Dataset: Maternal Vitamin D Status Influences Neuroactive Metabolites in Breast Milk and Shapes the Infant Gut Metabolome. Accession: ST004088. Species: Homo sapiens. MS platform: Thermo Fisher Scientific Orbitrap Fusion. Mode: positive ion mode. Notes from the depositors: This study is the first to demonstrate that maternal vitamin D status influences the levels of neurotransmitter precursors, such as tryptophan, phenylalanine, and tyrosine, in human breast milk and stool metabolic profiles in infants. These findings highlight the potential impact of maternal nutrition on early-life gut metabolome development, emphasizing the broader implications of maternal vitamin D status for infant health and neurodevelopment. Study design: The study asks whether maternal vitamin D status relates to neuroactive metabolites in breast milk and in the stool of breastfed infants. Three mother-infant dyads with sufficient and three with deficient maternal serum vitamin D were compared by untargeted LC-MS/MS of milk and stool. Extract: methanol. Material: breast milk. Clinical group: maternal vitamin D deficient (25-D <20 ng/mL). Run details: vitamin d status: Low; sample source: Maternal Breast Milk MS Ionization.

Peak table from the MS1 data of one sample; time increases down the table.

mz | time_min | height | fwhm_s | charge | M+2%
371.301 | 33.54 | 1.2e4 | 2 | - | -
551.632 | 33.54 | 1.3e4 | 5 | - | -
419.316 | 33.57 | 2.0e4 | 6 | 1 | -
144.982 | 33.57 | 7.3e4 | 34 | - | -
124.087 | 33.58 | 7.0e4 | 4 | - | -
112.018 | 33.59 | 1.7e4 | 4 | - | -
641.478 | 33.62 | 2.7e4 | 4 | - | -
339.345 | 33.65 | 2.4e4 | 2 | - | -
579.462 | 33.65 | 1.5e4 | 10 | - | -
338.342 | 33.71 | 7.1e4 | 5 | - | -
129.055 | 33.71 | 2.3e4 | 8 | - | -
132.102 | 33.71 | 1.3e4 | 4 | - | -
403.342 | 33.72 | 2.0e4 | 2 | - | -
405.322 | 33.72 | 1.3e4 | 2 | - | -
111.020 | 33.74 | 4.7e4 | 6 | - | -
144.066 | 33.74 | 1.3e4 | 4 | - | -
500.412 | 33.80 | 1.2e4 | 8 | - | -
111.020 | 33.93 | 7.2e4 | 7 | - | -
132.102 | 33.93 | 1.5e4 | 3 | - | -
160.097 | 33.93 | 1.4e4 | 3 | - | -
371.301 | 33.93 | 1.3e4 | 3 | - | -
139.988 | 33.93 | 5.9e4 | 14 | - | -
343.124 | 33.93 | 2.3e4 | 2 | - | -
129.055 | 33.96 | 2.5e4 | 2 | - | -
427.378 | 33.96 | 2.4e4 | 4 | - | -
147.065 | 33.96 | 2.1e4 | 4 | - | -
616.467 | 33.96 | 1.3e4 | 9 | - | -
338.342 | 33.97 | 9.0e4 | 9 | 1 | -
241.180 | 33.97 | 2.2e4 | 9 | - | -
419.316 | 33.97 | 1.7e4 | 9 | - | -
545.424 | 33.97 | 1.4e4 | 10 | - | -
136.022 | 33.98 | 8.7e4 | 21 | - | -
434.301 | 33.98 | 1.5e4 | 3 | - | -
220.539 | 33.98 | 1.2e4 | 3 | - | -
124.087 | 33.98 | 6.9e4 | 14 | - | -
603.482 | 33.98 | 4.4e4 | 4 | - | -
365.106 | 33.98 | 2.8e4 | 8 | 1 | -
579.462 | 33.98 | 1.5e4 | 8 | - | -
522.597 | 33.98 | 1.4e4 | 4 | - | -
639.556 | 33.98 | 1.3e4 | 10 | - | -
